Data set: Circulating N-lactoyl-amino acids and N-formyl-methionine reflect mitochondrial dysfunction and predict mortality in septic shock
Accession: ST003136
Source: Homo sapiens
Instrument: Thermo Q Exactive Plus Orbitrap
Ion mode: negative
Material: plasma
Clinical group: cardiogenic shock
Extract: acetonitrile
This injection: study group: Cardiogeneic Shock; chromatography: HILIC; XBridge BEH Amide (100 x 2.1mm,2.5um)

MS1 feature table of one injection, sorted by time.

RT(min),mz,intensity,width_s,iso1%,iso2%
4.83,880.187,1.5e5,5,-,-
4.83,466.121,8.5e4,5,-,-
4.83,192.023,7.6e4,9,-,-
4.83,88.988,7.2e4,8,-,-
4.83,122.025,7.2e4,40,-,-
4.83,384.047,6.4e4,6,-,-
4.83,114.936,6.0e4,13,-,-
4.83,148.033,4.5e4,9,-,-
4.83,190.072,4.2e4,11,-,-
4.83,181.000,3.8e4,12,-,-
4.83,195.906,3.8e4,9,-,-
4.83,94.972,3.2e4,35,-,-
4.85,348.070,8.3e5,6,13,-
4.85,426.014,8.0e5,5,23,-
4.85,134.028,6.0e5,7,-,-
4.85,506.151,5.5e5,6,22,-
4.85,389.084,5.0e5,7,14,-
4.85,483.148,3.4e5,7,-,-
4.85,471.126,3.3e5,6,20,-
4.85,410.050,3.3e5,6,-,-
4.85,485.178,3.0e5,3,-,-
4.85,175.025,2.7e5,7,-,-
4.85,362.065,2.7e5,6,-,-
4.85,490.120,2.4e5,5,-,-
4.85,513.141,1.8e5,8,-,-
4.85,404.213,1.5e5,5,-,-
4.85,518.115,1.5e5,5,-,-
4.85,200.986,1.5e5,7,-,-
4.85,504.136,1.4e5,6,-,-
4.85,412.046,1.0e5,5,-,-
4.85,364.062,1.0e5,5,-,-
4.85,212.953,1.0e5,6,-,-
4.85,408.091,8.8e4,8,-,-
4.85,364.044,8.4e4,5,-,-
4.85,81.524,7.6e4,5,-,-
4.85,115.004,5.8e4,14,-,-
4.85,200.969,5.7e4,5,-,-
4.85,424.106,4.9e4,5,-,-
4.85,678.106,4.8e4,8,-,-
4.87,218.103,8.4e5,6,13,-
4.87,198.075,4.5e5,6,-,-
4.87,144.067,2.7e5,6,-,-
4.87,473.141,1.5e5,5,-,-
4.87,296.135,1.2e5,6,-,-
4.87,620.081,8.4e4,7,-,-
4.87,156.064,7.0e4,7,-,-
4.87,440.101,4.6e4,7,-,-
4.87,134.866,4.4e4,7,-,-
4.87,191.108,4.1e4,43,-,-
4.87,119.045,3.8e4,35,-,-
4.87,215.015,3.6e4,31,-,-
4.87,138.020,3.6e4,29,-,-
4.89,455.131,2.3e5,6,-,-
4.89,723.115,1.8e5,5,-,-
4.89,701.132,1.8e5,4,-,-
4.89,156.053,1.8e5,20,-,-
4.89,576.117,1.8e5,5,-,-
4.89,189.040,1.3e5,6,-,-
4.89,206.960,1.2e5,5,-,-
4.89,291.109,1.2e5,6,-,-
4.89,132.868,9.9e4,12,-,-
4.89,343.995,8.8e4,15,-,-
4.89,598.100,8.4e4,6,-,-
4.89,104.036,8.3e4,4,-,-
4.89,745.096,8.2e4,5,-,-
4.89,98.949,8.0e4,14,-,-
4.89,135.012,7.2e4,5,-,-
4.89,176.056,6.3e4,8,-,-
4.89,94.005,4.7e4,51,-,-
4.89,80.965,4.0e4,6,-,-
4.89,767.078,3.5e4,6,-,-
4.89,192.034,3.3e4,8,-,-
4.91,227.961,4.4e5,6,-,-
4.91,134.895,4.1e5,7,-,-
4.91,307.047,3.4e5,7,-,-
4.91,499.051,3.3e5,5,-,-
4.91,521.033,3.2e5,5,-,-
4.91,543.015,2.2e5,5,-,-
4.91,88.041,1.8e5,8,-,-
4.91,123.961,1.5e5,6,-,-
4.91,136.892,1.3e5,7,-,-
4.91,310.115,1.3e5,6,-,-
4.91,275.032,1.2e5,8,-,-
4.91,116.112,1.2e5,7,-,-
4.91,90.010,9.0e4,32,-,-
4.91,174.077,8.7e4,6,-,-
4.91,338.110,5.1e4,5,-,-
4.91,156.001,4.9e4,48,-,-
4.91,122.033,3.4e4,16,-,-
4.93,281.067,7.8e5,7,6,-
4.93,418.001,3.1e5,6,-,-
4.93,286.978,2.4e5,7,-,-
4.93,164.000,1.9e5,8,-,-
4.93,175.018,1.4e5,7,-,-
4.93,564.997,1.2e5,6,-,-
4.93,337.094,8.2e4,9,-,-
4.93,125.900,4.5e4,18,-,-
4.93,336.657,4.3e4,6,-,-
4.95,329.029,3.8e5,9,-,-
4.95,255.088,2.3e5,8,-,-
4.95,476.025,1.2e5,6,-,-
4.95,353.007,8.9e4,7,-,-
4.95,351.011,4.6e4,5,-,-
4.97,169.062,4.7e5,11,8,-
4.97,102.056,3.4e5,6,-,-
4.97,301.057,2.2e5,5,-,-
4.97,204.088,1.6e5,7,-,-
4.97,181.966,1.4e5,7,-,-
4.97,208.985,1.2e5,6,-,-
4.97,334.082,9.9e4,6,-,-
4.97,192.030,7.0e4,6,-,-
4.97,150.017,5.7e4,6,-,-
4.97,183.963,4.8e4,7,-,-
4.97,145.050,4.5e4,7,-,-
4.97,207.990,3.4e4,5,-,-
4.99,293.069,7.2e5,6,-,-
4.99,299.089,3.9e5,5,-,-
4.99,261.029,3.9e5,8,-,-
4.99,292.072,1.7e5,5,-,-
4.99,165.023,1.4e5,12,-,-
4.99,369.121,9.7e4,6,-,-
4.99,349.125,6.1e4,8,-,-
4.99,100.986,4.6e4,6,-,-
5.01,206.010,8.4e5,8,-,-
5.01,124.002,4.1e5,7,-,-
5.01,193.018,2.1e5,14,-,-
5.01,288.014,2.0e5,6,-,-
5.01,135.040,1.7e5,5,-,-
5.01,210.038,9.9e4,5,-,-
5.01,278.981,7.6e4,19,-,-
5.03,128.072,8.5e5,6,-,-
5.03,366.118,6.3e5,7,-,-
5.03,278.062,4.2e5,6,-,-
5.03,264.035,2.7e5,8,-,-
5.03,116.060,2.6e5,6,-,-
5.03,142.051,2.4e5,7,-,-
5.03,115.053,1.9e5,6,-,-
5.03,245.043,1.4e5,7,-,-
5.05,248.072,8.6e5,16,-,-
5.05,125.007,7.2e5,6,-,-
5.05,287.052,6.9e5,6,-,-
5.05,175.072,5.5e5,6,-,-
5.05,111.020,4.5e5,6,-,-
5.05,332.166,4.5e5,6,-,-
5.05,506.151,4.5e5,7,19,-
5.05,326.146,4.5e5,6,-,-
5.05,125.004,3.9e5,6,-,-
5.05,202.072,3.7e5,5,-,-
5.05,512.171,3.3e5,7,-,-
5.05,217.048,3.3e5,8,-,-
5.05,296.135,3.1e5,6,-,-
5.05,210.088,3.0e5,5,-,-
5.05,305.023,2.8e5,10,-,-
5.05,412.211,2.3e5,5,-,-
5.05,370.182,2.3e5,8,-,-
5.05,133.014,2.0e5,21,-,-
5.05,312.087,1.4e5,6,-,-
5.05,78.986,1.0e5,6,-,-
5.05,280.086,1.0e5,7,-,-
5.05,203.067,9.5e4,8,-,-
5.05,331.071,9.3e4,9,-,-
5.05,324.094,9.2e4,8,-,-
5.05,290.100,9.1e4,5,-,-
5.05,247.069,7.3e4,7,-,-
5.06,299.136,8.4e5,6,-,-
5.06,184.098,8.3e5,9,-,-
5.06,223.020,6.6e5,17,-,-
5.06,85.005,6.2e5,38,-,-
5.06,176.039,4.6e5,6,-,-
5.06,377.146,3.9e5,6,-,-
5.06,364.162,3.6e5,6,-,-
5.06,356.102,3.4e5,6,-,-
5.06,223.056,3.4e5,6,-,-
5.06,334.126,3.3e5,12,-,-
5.06,362.122,2.6e5,3,-,-
5.06,84.009,2.5e5,12,-,-
5.06,292.140,2.4e5,14,-,-
5.06,309.088,2.0e5,6,-,-
5.06,270.092,1.9e5,10,-,-
5.06,302.155,1.9e5,8,-,-
5.06,298.160,1.7e5,5,-,-
5.06,185.057,1.7e5,7,-,-
5.06,293.176,1.5e5,16,-,-
5.06,219.046,1.5e5,15,-,-
5.06,178.072,1.3e5,13,-,-
5.06,345.016,8.8e4,6,-,-
5.08,494.739,7.9e5,5,50,-
5.08,222.047,7.7e5,16,-,-
5.08,185.067,6.4e5,9,-,-
5.08,410.182,4.1e5,6,-,-
5.08,278.118,3.6e5,12,-,-
5.08,259.013,3.6e5,6,-,-
5.08,275.108,3.3e5,10,-,-
5.08,135.048,3.2e5,5,-,-
5.08,271.067,2.6e5,12,-,-
5.08,624.339,2.5e5,6,-,-
5.08,264.073,2.3e5,12,-,-
5.08,340.146,2.3e5,8,-,-
5.08,313.115,1.7e5,10,-,-
5.08,263.013,1.3e5,6,-,-
